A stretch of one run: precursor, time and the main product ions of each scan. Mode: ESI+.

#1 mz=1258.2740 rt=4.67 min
m/e;height
464.2825;1000
465.2859;323
466.2809;57
482.2950;910
483.2977;200
484.2968;97
500.3040;615
501.3101;203
502.3069;62
517.3356;58
522.2855;323
523.2931;79
999.4859;88
999.6058;722
1000.6085;436
1001.6137;234
1002.5881;74
1021.5775;112

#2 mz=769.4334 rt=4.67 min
m/e;height
215.1771;22
288.1237;24
339.2675;67
399.3315;28
464.2809;1000
465.2878;383
466.2812;71
467.2853;30
482.2878;143
483.2859;43
486.2655;91
500.2990;37
502.2236;26
504.2806;104
505.2799;24
522.2848;347
523.2939;96
524.2845;33

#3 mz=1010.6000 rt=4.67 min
m/e;height
464.2801;1000
465.2882;273
466.2761;77
478.2660;55
482.2911;431
483.2963;121
484.2851;37
500.3015;206
501.3022;58
502.2989;40
504.2729;63
517.3242;36
522.2863;525
523.2870;154
524.2960;51
999.6140;92
1000.6121;37
1001.6132;38

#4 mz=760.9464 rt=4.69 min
m/e;height
148.0061;41
265.1735;91
339.2625;24
464.2820;1000
465.2849;285
466.2885;120
467.2803;31
482.2935;206
483.2997;60
486.2606;188
487.2653;90
500.2981;43
504.2751;215
505.2747;65
506.2803;32
522.2856;442
523.2844;123
524.2894;48

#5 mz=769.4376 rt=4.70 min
m/e;height
339.2715;36
399.3286;54
417.3304;38
464.2814;1000
465.2104;28
465.2841;354
466.2805;126
482.2892;167
483.3000;60
486.2142;33
486.2645;136
500.3033;59
502.2301;50
504.2170;35
504.2715;112
522.2844;291
523.2846;108
524.2900;35

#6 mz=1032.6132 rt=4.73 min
m/e;height
339.2715;27
399.3284;79
400.3257;31
417.3335;63
464.2815;1000
465.2834;313
466.2799;112
482.2920;217
483.2936;76
484.2932;29
500.3001;116
501.3036;40
502.2400;32
504.2670;31
522.2846;138
523.2877;56
544.2723;28
965.5145;38

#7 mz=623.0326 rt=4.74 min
m/e;height
269.9377;48
287.9460;54
289.9446;59
331.9549;137
351.9581;95
353.9562;60
393.9688;208
413.9770;124
415.9714;142
455.9849;160
457.9855;47
475.9919;210
477.9885;408
478.9844;62
540.0048;1000
541.0106;124
558.0164;298
623.0318;910

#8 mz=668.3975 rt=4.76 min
m/e;height
135.1209;204
189.1608;198
201.1647;218
203.1777;208
219.1779;211
221.1528;188
233.1817;163
393.3121;386
411.3207;687
412.3224;192
421.3073;735
422.3104;233
429.3291;1000
430.3286;225
439.3205;437
440.3266;190
457.3221;489
538.2525;262

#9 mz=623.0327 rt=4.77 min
m/e;height
289.9399;76
290.9263;59
291.9382;53
331.9542;98
333.9487;52
351.9594;88
373.9644;56
393.9691;238
413.9741;133
415.9714;110
455.9854;232
457.9852;69
475.9941;222
477.9895;443
540.0051;988
541.0102;129
558.0136;297
623.0326;1000

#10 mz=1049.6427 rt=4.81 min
m/e;height
399.3247;129
400.3259;46
417.3322;240
418.3340;58
435.3418;35
464.2809;1000
465.2841;245
466.2804;98
470.3830;149
471.3813;45
475.3409;52
482.2939;345
483.2927;108
497.2909;69
500.3014;158
501.3063;47
522.2866;82
550.3345;38

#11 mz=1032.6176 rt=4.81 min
m/e;height
339.2634;29
399.3251;112
400.3223;39
417.3372;143
418.3401;52
464.2823;1000
465.2834;279
466.2845;80
467.2831;29
470.3831;35
475.3383;51
478.2578;65
479.2745;49
482.2928;163
483.2998;66
497.2805;33
500.3016;68
522.2917;40

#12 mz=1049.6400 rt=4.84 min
m/e;height
399.3283;102
417.3341;170
453.3578;45
457.3309;56
464.2810;1000
465.2842;322
466.2800;83
470.3808;100
475.3383;65
478.2600;139
479.2720;66
480.2612;44
482.2927;327
483.2935;103
500.3075;170
501.3070;63
517.3306;65
522.2857;88

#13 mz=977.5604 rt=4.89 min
m/e;height
126.0225;51
148.0038;31
335.2323;48
339.2623;50
353.2448;155
354.2477;30
460.2486;63
462.2611;47
464.2811;907
465.2862;314
466.2812;91
478.2602;1000
479.2697;319
480.2663;117
481.2621;37
482.2915;103
500.2447;202
501.2421;54

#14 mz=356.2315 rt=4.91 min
m/e;height
97.0700;33
105.0712;261
107.0898;33
126.0647;48
133.0656;415
139.0756;68
140.0800;33
162.0426;33
182.1289;875
183.1311;87
224.1784;38
240.1107;86
253.1213;169
254.1263;117
268.1760;57
296.1754;1000
297.1774;276
298.1828;34

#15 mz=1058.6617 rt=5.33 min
m/e;height
383.3286;66
436.3764;71
441.3313;217
442.3340;77
459.3423;56
481.2994;45
504.3097;71
506.3282;1000
507.3319;345
508.3273;84
524.3387;314
525.3420;99
534.3481;30
539.3004;42
542.3494;91
564.3345;35
859.6775;33
957.6556;30

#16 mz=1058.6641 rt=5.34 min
m/e;height
383.3293;100
384.3321;36
401.3408;35
436.3757;57
437.3789;24
441.3310;312
442.3368;121
459.3411;81
460.3433;27
481.2976;31
504.3122;65
505.3159;22
506.3279;1000
507.3311;325
508.3295;100
524.3373;103
525.3414;33
564.3322;24

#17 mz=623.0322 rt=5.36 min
m/e;height
289.9438;74
331.9531;157
351.9611;100
353.9552;57
373.9673;46
393.9652;190
413.9789;126
415.9722;136
416.9576;49
455.9835;176
457.9807;79
475.9933;241
477.9882;373
540.0065;989
541.0103;127
558.0149;355
559.0147;51
623.0323;1000

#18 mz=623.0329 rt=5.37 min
m/e;height
289.9409;66
290.9243;54
331.9500;141
351.9586;97
393.9713;209
395.9664;51
413.9766;142
415.9694;105
455.9890;199
457.9789;53
475.9910;228
477.9887;434
478.9863;61
540.0058;1000
541.0095;154
558.0167;361
559.0228;52
623.0328;937

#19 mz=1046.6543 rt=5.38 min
m/e;height
383.3289;811
384.3322;191
401.3379;387
402.3444;95
436.3772;1000
437.3784;193
441.3324;140
454.3830;112
481.2962;549
482.2989;191
506.3278;905
507.3337;328
508.3268;115
524.3377;261
525.3441;97
534.3419;287
855.7180;101
953.6810;132

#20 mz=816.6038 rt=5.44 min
m/e;height
211.2058;25
252.2668;42
282.2773;1000
283.2155;21
283.2818;231
284.2762;21
300.2870;184
301.2935;54
365.3154;27
383.3291;66
384.3340;20
436.3672;24
441.3321;129
442.3381;32
506.3229;38
561.2874;23
562.2838;34
580.3006;22

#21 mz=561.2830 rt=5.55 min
m/e;height
95.0845;112
126.0197;121
142.9393;1000
144.9339;105
148.0067;223
159.1177;168
201.1525;162
215.1772;155
255.2158;104
381.3205;114
441.3201;140
459.3391;131
506.3370;170
507.3321;212
526.2689;117
528.3088;290
528.3500;127
561.2816;330

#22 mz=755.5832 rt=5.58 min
m/e;height
149.1359;49
161.1339;89
201.1622;48
221.1524;44
255.2102;935
256.2130;203
257.2217;45
273.2189;130
275.2001;65
309.2550;238
310.2585;71
327.2670;453
328.2687;97
345.2777;219
346.2778;52
357.2755;1000
358.2806;267
361.2373;56

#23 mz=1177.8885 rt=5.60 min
m/e;height
181.1191;11
339.2691;34
340.2686;12
357.2767;1000
358.2797;234
359.2802;23
375.2882;133
376.2910;33
393.2978;11
785.5843;16

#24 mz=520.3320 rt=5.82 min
m/e;height
104.1076;143
125.0007;57
146.9823;256
148.0047;387
161.1290;55
184.0733;1000
185.0768;65
201.1664;51
313.2719;280
314.2730;71
337.2690;74
395.2982;47
459.2446;96
460.2461;47
464.2843;92
465.2880;64
486.2635;223
487.2626;60

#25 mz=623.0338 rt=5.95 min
m/e;height
125.9923;53
289.9401;52
290.9249;78
331.9540;120
351.9542;89
393.9684;256
395.9697;60
413.9755;155
415.9709;118
455.9854;149
457.9835;74
475.9929;234
477.9874;361
478.9727;59
540.0052;947
541.0025;138
558.0158;336
623.0311;1000

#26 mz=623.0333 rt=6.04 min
m/e;height
287.9485;66
291.9395;74
309.9500;51
331.9526;109
333.9538;56
351.9597;76
393.9689;215
413.9769;188
415.9700;162
416.9677;52
455.9819;214
457.9845;91
475.9934;180
477.9887;393
540.0050;883
541.0055;106
558.0179;303
623.0290;1000

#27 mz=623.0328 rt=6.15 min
m/e;height
247.9354;54
269.9431;54
289.9478;86
331.9562;100
351.9565;87
373.9667;55
393.9704;253
413.9730;137
415.9721;98
455.9825;183
457.9856;62
475.9928;190
477.9901;398
539.9025;68
540.0074;1000
541.0079;127
558.0206;383
623.0327;908

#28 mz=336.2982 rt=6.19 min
m/e;height
95.0846;7
109.0726;6
112.0753;7
113.0906;6
124.0497;23
126.0651;79
127.0709;10
139.0752;119
140.0766;15
150.1034;6
231.1809;6
247.1284;6
266.2824;71
267.2859;14
294.2778;8
308.3019;52
309.3117;10
336.2966;1000

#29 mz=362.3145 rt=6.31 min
m/e;height
124.0481;34
126.0674;167
138.0682;83
139.0741;183
140.0779;45
149.1031;26
152.0811;29
153.0766;30
153.0952;45
163.0683;42
166.0708;31
263.1251;26
276.2603;31
292.3012;54
293.3042;40
320.2927;27
360.3326;32
362.3136;1000

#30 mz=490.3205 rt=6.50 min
m/e;height
109.9660;38
140.0714;44
176.9948;80
184.0076;39
191.1291;51
201.1600;48
232.1212;39
364.2492;52
367.2704;63
367.3105;213
368.3025;47
429.2675;113
445.2662;97
447.1924;58
447.2853;1000
448.2160;46
448.2512;101
448.2906;132

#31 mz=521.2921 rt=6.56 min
m/e;height
104.1058;115
135.1158;45
145.1049;42
148.0029;197
149.1331;43
173.0968;32
175.1141;52
184.0725;1000
187.1053;42
189.1186;38
199.1529;37
259.2082;33
367.2939;70
385.2071;76
395.2936;98
486.2581;167
487.2568;50
521.2991;165

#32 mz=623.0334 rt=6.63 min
m/e;height
287.9478;108
289.9460;68
331.9514;136
333.9494;66
351.9575;68
353.9451;67
373.9605;80
391.9723;69
393.9734;230
413.9761;148
415.9730;156
455.9873;213
475.9928;230
477.9909;408
540.0090;943
541.0057;188
558.0202;386
623.0306;1000

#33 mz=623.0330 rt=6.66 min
m/e;height
287.9485;61
289.9424;113
331.9518;122
351.9603;112
373.9598;64
393.9668;213
395.9710;53
413.9750;140
415.9731;137
455.9867;188
457.9750;68
475.9902;223
477.9822;355
478.9955;50
540.0053;947
541.0074;151
558.0151;354
623.0330;1000

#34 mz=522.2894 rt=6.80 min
m/e;height
104.1083;211
107.0488;50
107.0859;53
123.1641;56
125.0009;101
147.1188;54
148.0032;804
149.0084;56
184.0730;1000
185.0790;61
361.1846;59
361.2531;112
431.3304;61
486.2622;526
487.2438;69
487.2788;89
504.2834;52
504.3781;62

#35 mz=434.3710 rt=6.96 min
m/e;height
114.0659;69
126.0658;38
164.0898;42
175.1454;35
292.2910;31
336.1629;27
341.1669;45
365.3277;27
374.3405;49
376.3306;99
378.2922;39
378.3468;365
379.3322;52
379.3585;77
381.3756;27
402.3441;1000
403.3505;144
434.3736;317

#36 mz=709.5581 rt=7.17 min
m/e;height
351.2240;12
353.2638;1000
354.2661;218
355.2702;23
377.2696;17
379.2791;804
380.2832;196
381.2860;26

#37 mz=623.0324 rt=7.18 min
m/e;height
288.9280;59
289.9465;68
290.9248;64
331.9525;131
351.9549;87
373.9665;61
393.9715;223
413.9783;161
415.9728;166
455.9839;236
457.9830;118
475.9872;202
477.9897;487
478.9896;68
540.0046;1000
541.0125;177
558.0168;275
623.0330;966

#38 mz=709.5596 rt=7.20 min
m/e;height
349.2115;17
350.2148;12
351.2264;10
353.2638;1000
354.2672;201
355.2741;28
377.2579;17
379.2791;812
380.2834;222
381.2870;26

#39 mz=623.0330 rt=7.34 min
m/e;height
291.9381;70
331.9548;112
333.9526;66
351.9544;65
353.9533;72
393.9679;223
395.9584;61
413.9725;140
415.9732;164
455.9827;138
457.9816;64
475.9934;149
477.9900;347
540.0062;914
541.0084;104
557.9593;74
558.0172;304
623.0330;1000

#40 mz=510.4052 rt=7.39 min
m/e;height
117.0717;76
118.0770;36
133.0638;55
147.0795;518
184.0696;46
253.1151;72
256.2579;44
336.2991;55
376.3362;47
378.3461;99
379.3446;74
450.3455;87
451.3329;53
468.3664;43
478.3762;1000
479.3806;314
480.3818;45
508.3827;56

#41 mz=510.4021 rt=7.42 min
m/e;height
117.0688;137
147.0814;588
148.0837;65
184.0740;46
191.1204;50
256.2527;46
292.2860;62
336.2934;61
376.3227;146
377.3331;85
378.3455;88
450.3441;72
476.3553;77
478.2660;121
478.3772;1000
479.3749;290
480.3816;98
510.3987;553

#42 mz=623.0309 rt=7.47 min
m/e;height
204.9707;69
269.9358;100
287.9544;71
289.9407;83
331.9525;164
351.9605;103
353.9560;83
393.9682;275
395.9706;74
413.9769;97
415.9713;125
455.9846;218
475.9982;186
477.9870;452
540.0058;1000
541.0037;98
558.0150;352
623.0339;992

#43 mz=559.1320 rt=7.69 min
m/e;height
161.1317;30
167.0526;30
223.0455;51
225.0432;89
226.0409;68
227.0461;127
268.9928;32
286.0083;29
287.0152;73
288.0112;31
299.0610;43
300.9649;35
341.2344;46
357.0736;44
359.2458;102
415.2666;36
416.2663;47
559.1313;1000

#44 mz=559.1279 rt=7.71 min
m/e;height
132.9914;61
134.9872;56
135.0082;68
152.0497;65
160.0179;57
185.0606;58
196.0609;61
223.0461;59
224.9934;93
225.0334;62
226.0508;62
285.0182;85
300.0672;66
301.0505;133
341.2088;66
357.0625;93
359.2413;143
559.1346;1000

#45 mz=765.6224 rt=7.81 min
m/e;height
125.0011;62
134.9988;62
161.1360;60
184.0727;1000
185.0767;222
186.0766;50
234.1292;47
286.9657;53
327.2347;81
379.2825;116
381.2899;305
382.2948;111
385.2357;220
407.1972;84
407.3127;969
408.3106;363
409.2396;66
409.3124;100

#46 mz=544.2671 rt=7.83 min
m/e;height
106.0499;53
135.0029;166
140.0706;58
216.9293;46
220.1178;49
307.2302;45
316.2484;46
444.2548;46
529.3633;55
544.2652;1000

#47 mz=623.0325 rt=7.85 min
m/e;height
289.9397;106
309.9559;65
331.9458;105
351.9641;75
353.9497;77
393.9709;232
413.9826;128
415.9686;124
455.9834;221
457.9813;81
475.9935;207
477.9868;345
478.9827;96
540.0049;838
541.0071;59
558.0133;295
559.0173;74
623.0323;1000

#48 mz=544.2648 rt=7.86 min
m/e;height
109.0680;57
131.0771;63
135.0071;174
184.0734;87
311.2878;53
364.3228;65
394.2255;67
409.2928;61
544.2657;1000

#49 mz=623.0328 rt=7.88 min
m/e;height
289.9431;124
290.9133;57
291.9383;83
331.9465;116
351.9565;115
373.9615;64
393.9742;317
395.9640;58
413.9773;144
415.9744;154
455.9911;195
475.9901;214
477.9896;436
539.9008;66
540.0049;1000
541.0091;136
558.0176;338
623.0336;966

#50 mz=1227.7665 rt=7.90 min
m/e;height
126.0506;45
186.0726;106
204.0868;1000
205.0936;55
264.2648;257
282.2858;41
366.1296;57
502.4756;52
502.4944;62
503.4816;44
520.5074;674
521.5114;260
538.5198;129
539.5203;44
844.6148;71
1006.6180;45
1006.6871;69
1007.6694;62

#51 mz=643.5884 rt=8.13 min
m/e;height
121.0130;102
153.0011;94
155.0186;209
156.0255;57
156.9822;44
171.0145;1000
172.0154;168
172.9934;52
177.0431;42
244.9894;40
389.2891;53
391.3000;184
392.3068;150
467.3009;51
467.3862;41
600.4783;44
641.4536;42
643.5792;97

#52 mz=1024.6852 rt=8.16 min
m/e;height
158.9640;45
184.0689;63
226.9504;47
256.2527;63
260.9432;43
264.1621;48
264.2669;1000
265.2448;57
265.2712;148
282.2835;137
283.2756;41
446.8855;47
502.4866;134
503.5046;65
520.5085;750
521.5043;226
1006.6152;42
1006.6898;43

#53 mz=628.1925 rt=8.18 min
m/e;height
167.0586;187
221.0046;441
223.0612;1000
225.0444;446
226.0427;151
285.0046;662
299.0607;982
301.0630;223
303.0120;214
355.0673;882
356.0698;347
357.0685;197
359.0275;378
360.0262;172
371.1075;164
449.3309;243
625.3665;596
626.3708;315

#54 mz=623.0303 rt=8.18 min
m/e;height
221.0024;85
331.9550;93
351.9606;130
353.9535;61
393.9622;238
413.9751;166
415.9813;188
449.3292;105
455.9831;219
457.9813;87
475.9898;256
477.9883;459
478.9893;86
540.0027;951
541.0015;107
558.0230;419
559.0236;92
623.0294;1000

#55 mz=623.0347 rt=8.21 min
m/e;height
221.0062;98
287.9439;76
289.9446;146
331.9565;189
351.9575;97
373.9637;77
393.9659;171
395.9665;74
411.9689;78
413.9742;164
415.9795;106
455.9904;209
475.9934;207
477.9842;424
540.0085;1000
541.0045;117
558.0179;346
623.0289;821

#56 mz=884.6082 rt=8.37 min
m/e;height
158.9640;58
174.9529;48
184.0672;119
200.9588;116
216.9437;109
218.9257;49
226.9447;88
227.9534;73
270.9746;213
336.9221;91
352.8945;59
474.9481;60
539.5250;50
544.2563;107
680.2621;52
685.4666;53
687.5065;61
884.6129;1000

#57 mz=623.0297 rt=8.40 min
m/e;height
226.9569;65
331.9513;190
349.9507;66
351.9590;87
353.9589;90
393.9601;224
413.9788;149
415.9758;180
416.9490;65
455.9800;246
475.9830;259
477.9893;303
478.9910;73
539.8685;68
540.0048;735
541.0078;108
558.0219;353
623.0315;1000

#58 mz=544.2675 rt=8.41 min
m/e;height
133.9652;35
135.0037;185
200.9547;93
218.1053;34
256.2613;43
482.3457;35
544.2695;1000

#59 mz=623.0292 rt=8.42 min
m/e;height
216.9235;78
226.9531;93
269.9392;70
274.9291;119
331.9545;155
351.9523;79
353.9436;89
393.9702;182
413.9746;134
415.9649;93
455.9862;215
457.9757;93
475.9917;311
477.9879;339
540.0050;889
541.0074;110
558.0147;265
623.0338;1000

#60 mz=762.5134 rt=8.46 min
m/e;height
121.0999;44
123.1186;36
135.0051;34
158.9629;66
164.0175;54
179.1108;34
184.0719;1000
185.0747;143
186.0745;39
200.9553;48
216.9157;41
226.9532;112
237.2245;67
352.9137;38
401.2820;34
621.3783;38
621.4934;345
622.4846;82

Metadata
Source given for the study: animalia
Instrument: maXis
Preparation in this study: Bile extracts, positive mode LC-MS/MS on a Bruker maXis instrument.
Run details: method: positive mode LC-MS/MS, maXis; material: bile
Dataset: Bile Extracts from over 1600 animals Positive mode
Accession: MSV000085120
